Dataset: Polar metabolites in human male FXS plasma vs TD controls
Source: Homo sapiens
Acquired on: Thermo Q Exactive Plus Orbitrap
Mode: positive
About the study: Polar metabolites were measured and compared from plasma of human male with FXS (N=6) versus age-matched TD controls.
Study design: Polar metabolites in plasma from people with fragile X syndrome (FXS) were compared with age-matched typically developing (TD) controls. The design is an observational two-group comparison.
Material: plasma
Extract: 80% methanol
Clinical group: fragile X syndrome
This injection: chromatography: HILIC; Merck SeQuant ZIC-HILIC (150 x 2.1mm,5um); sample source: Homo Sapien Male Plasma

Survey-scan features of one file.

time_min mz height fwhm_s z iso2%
11.26 293.098 4.8e5 6 - -
11.26 162.112 4.3e5 7 - -
11.26 331.044 3.7e5 6 - -
11.26 159.076 7.2e4 58 - -
11.26 375.937 4.4e4 12 - -
11.28 144.138 9.5e4 61 - -
11.28 136.087 6.2e4 72 - -
11.28 184.108 4.2e4 17 - -
11.31 118.090 6.3e4 30 - -
11.31 155.154 5.6e4 38 - -
11.31 89.073 5.5e4 23 - -
11.31 114.078 4.9e4 17 - -
11.31 161.096 4.1e4 12 - -
11.33 119.086 8.6e4 53 - -
11.33 198.124 5.3e4 17 - -
11.36 247.106 6.9e4 32 - -
11.36 134.081 6.6e4 111 - -
11.36 230.140 5.3e4 39 - -
11.36 182.165 4.8e4 14 - -
11.36 142.122 4.2e4 14 - -
11.38 298.197 1.6e5 55 - -
11.38 966.496 9.9e4 10 - -
11.38 250.176 7.6e4 49 - -
11.38 241.154 6.1e4 68 - -
11.40 197.017 4.5e4 20 - -
11.45 177.061 1.2e5 17 - -
11.45 780.853 1.1e5 16 - -
11.45 172.097 6.5e4 95 - -
11.45 740.022 6.1e4 10 - -
11.48 177.087 1.9e5 17 - -
11.48 191.139 1.6e5 17 - -
11.48 112.095 5.1e4 7 - -
11.50 196.093 7.8e4 13 - -
11.50 71.069 6.1e4 17 - -
11.50 123.092 5.6e4 9 - -
11.50 105.045 5.5e4 7 - -
11.50 259.190 4.9e4 14 - -
11.53 803.220 1.2e5 13 - -
11.53 161.165 5.7e4 59 - -
11.53 129.139 5.6e4 12 - -
11.53 180.044 4.8e4 17 - -
11.55 312.212 2.0e5 64 - -
11.55 170.129 7.5e4 84 - -
11.55 239.160 6.3e4 46 - -
11.55 141.121 5.0e4 9 - -
11.55 74.099 4.6e4 25 - -
11.57 222.181 7.7e4 130 - -
11.57 140.082 5.6e4 19 - -
11.57 142.105 5.3e4 16 - -
11.60 142.948 7.9e4 85 - -
11.60 111.044 6.1e4 52 - -
11.60 131.082 5.4e4 35 - -
11.60 138.066 5.2e4 22 - -
11.62 282.202 1.5e5 123 - -
11.65 126.103 3.3e5 17 - -
11.67 167.154 5.6e4 17 - -
11.67 147.076 5.6e4 45 - -
11.69 105.106 7.8e4 51 - -
11.69 118.091 6.8e4 35 - -
11.69 231.181 5.9e4 42 - -
11.72 126.102 3.5e5 6 - -
11.72 189.134 1.4e5 20 - -
11.72 959.380 8.6e4 12 - -
11.72 178.133 5.6e4 26 - -
11.74 153.066 5.9e4 29 - -
11.74 72.045 4.8e4 13 - -
11.74 317.056 4.8e4 19 - -
11.77 160.097 7.2e4 41 - -
11.77 230.140 5.7e4 61 - -
11.77 96.958 4.9e4 10 - -
11.79 780.993 1.4e5 10 - -
11.79 959.437 6.8e4 23 - -
11.79 101.071 5.9e4 74 - -
11.79 137.984 5.4e4 13 - -
11.81 869.900 5.1e4 13 - -
11.84 118.065 5.9e4 41 - -
11.86 79.042 7.1e4 107 - -
11.86 122.006 5.5e4 58 - -
11.89 119.085 8.2e4 12 - -
11.89 231.181 5.5e4 17 - -
11.91 126.103 3.1e5 32 - -
11.91 124.041 1.7e5 88 - -
11.91 144.102 7.8e4 64 - -
11.91 176.139 6.2e4 61 - -
11.94 199.108 5.2e4 38 - -
11.96 218.984 7.2e4 90 - -
11.96 148.108 4.9e4 23 - -
11.98 959.603 1.0e5 10 - -
12.01 959.492 1.2e5 28 - -
12.01 105.099 1.1e5 137 - -
12.01 966.660 1.0e5 20 - -
12.01 155.154 5.8e4 54 - -
12.03 220.925 9.7e4 101 - -
12.03 129.055 5.2e4 13 - -
12.03 94.065 4.6e4 7 - -
12.03 239.149 4.3e4 13 - -
12.06 863.494 9.4e4 14 - -
12.06 89.071 6.7e4 81 - -
12.06 137.984 5.2e4 23 - -
12.06 278.903 4.9e4 16 - -
12.08 966.495 1.3e5 13 - -
12.08 183.113 4.6e4 9 - -
12.08 75.056 4.0e4 16 - -
12.10 119.060 5.1e4 29 - -
12.15 166.046 5.7e4 42 - -
12.15 180.044 4.5e4 14 - -
12.18 966.607 1.5e5 14 - -
12.18 166.064 6.6e4 80 - -
12.18 142.123 5.4e4 32 - -
12.18 140.070 5.1e4 17 - -
12.18 120.091 5.0e4 10 - -
12.18 256.983 4.8e4 26 - -
12.18 161.096 4.7e4 12 - -
12.18 140.107 4.6e4 20 - -
12.18 105.074 4.2e4 10 - -
12.20 388.342 4.3e4 12 - -
12.22 203.006 8.7e4 97 - -
12.22 452.880 7.7e4 54 - -
12.22 144.138 7.3e4 46 - -
12.22 375.937 6.5e4 42 - -
12.22 908.995 6.4e4 10 - -
12.22 194.129 4.6e4 13 - -
12.25 88.079 1.1e5 13 - -
12.25 915.785 1.0e5 13 - -
12.25 119.086 8.6e4 22 - -
12.25 118.090 7.5e4 32 - -
12.25 126.091 4.9e4 41 - -
12.27 107.061 7.3e4 38 - -
12.27 127.039 5.3e4 26 - -
12.30 112.095 4.4e4 13 - -
12.32 160.076 1.5e5 49 - -
12.32 966.606 1.0e5 6 - -
12.32 165.102 6.7e4 17 - -
12.32 131.082 6.6e4 10 - -
12.32 140.082 6.2e4 35 - -
12.32 176.139 5.0e4 16 - -
12.35 915.683 1.2e5 12 - -
12.35 167.154 5.1e4 10 - -
12.37 169.133 4.2e4 14 - -
12.39 959.326 1.4e5 10 - -
12.39 255.155 7.8e4 30 - -
12.39 72.045 4.8e4 33 - -
12.39 161.096 4.7e4 10 - -
12.39 184.108 4.3e4 7 - -
12.42 188.139 5.5e4 27 - -
12.42 183.113 5.2e4 14 - -
12.44 191.186 1.5e5 120 - -
12.44 177.102 6.8e4 55 - -
12.47 210.108 1.1e5 23 - -
12.47 156.149 6.2e4 94 - -
12.47 248.196 4.7e4 7 - -
12.49 191.077 2.8e5 20 - -
12.49 146.165 1.6e5 127 - -
12.49 226.086 1.1e5 23 - -
12.49 315.187 5.6e4 10 - -
12.49 129.139 5.6e4 62 - -
12.51 153.133 2.2e5 17 - -
12.51 136.106 1.6e5 19 - -
12.51 238.176 1.1e5 74 - -
12.51 363.046 1.0e5 25 - -
12.51 209.074 9.8e4 17 - -
12.51 316.189 6.6e4 16 - -
12.51 358.200 5.8e4 7 - -
12.51 97.040 4.4e4 13 - -
12.54 191.102 3.8e5 20 - -
12.54 126.103 3.2e5 25 - -
12.54 169.094 1.3e5 16 - -
12.54 966.607 1.3e5 29 - -
12.54 89.098 8.8e4 19 - -
12.54 250.176 7.2e4 49 - -
12.54 760.017 7.2e4 16 - -
12.56 148.110 6.4e4 9 - -
12.56 166.064 5.4e4 6 - -
12.56 165.113 5.3e4 69 - -
12.59 966.329 9.1e4 19 - -
12.59 966.773 7.7e4 16 - -
12.59 160.181 7.3e4 97 - -
12.59 195.134 6.9e4 13 - -
12.59 230.150 6.6e4 12 - -
12.59 225.144 6.1e4 33 - -
12.59 94.065 5.2e4 20 - -
12.61 137.071 3.2e5 30 - -
12.61 119.085 8.0e4 10 - -
12.61 82.066 5.0e4 25 - -
12.61 140.107 4.2e4 16 - -
12.61 270.109 3.9e4 12 - -
12.66 959.491 1.7e5 10 - -
12.66 124.041 1.4e5 35 - -
12.66 170.129 7.1e4 14 - -
12.66 124.052 5.2e4 9 - -
12.66 239.160 5.2e4 78 - -
12.66 246.181 5.2e4 14 - -
12.66 221.017 5.1e4 13 - -
12.66 156.138 4.3e4 13 - -
12.68 140.070 7.7e4 12 - -
12.68 173.128 7.3e4 33 - -
12.68 222.112 6.7e4 88 - -
12.68 123.092 4.8e4 12 - -
12.71 966.550 1.2e5 26 - -
12.71 118.091 7.2e4 22 - -
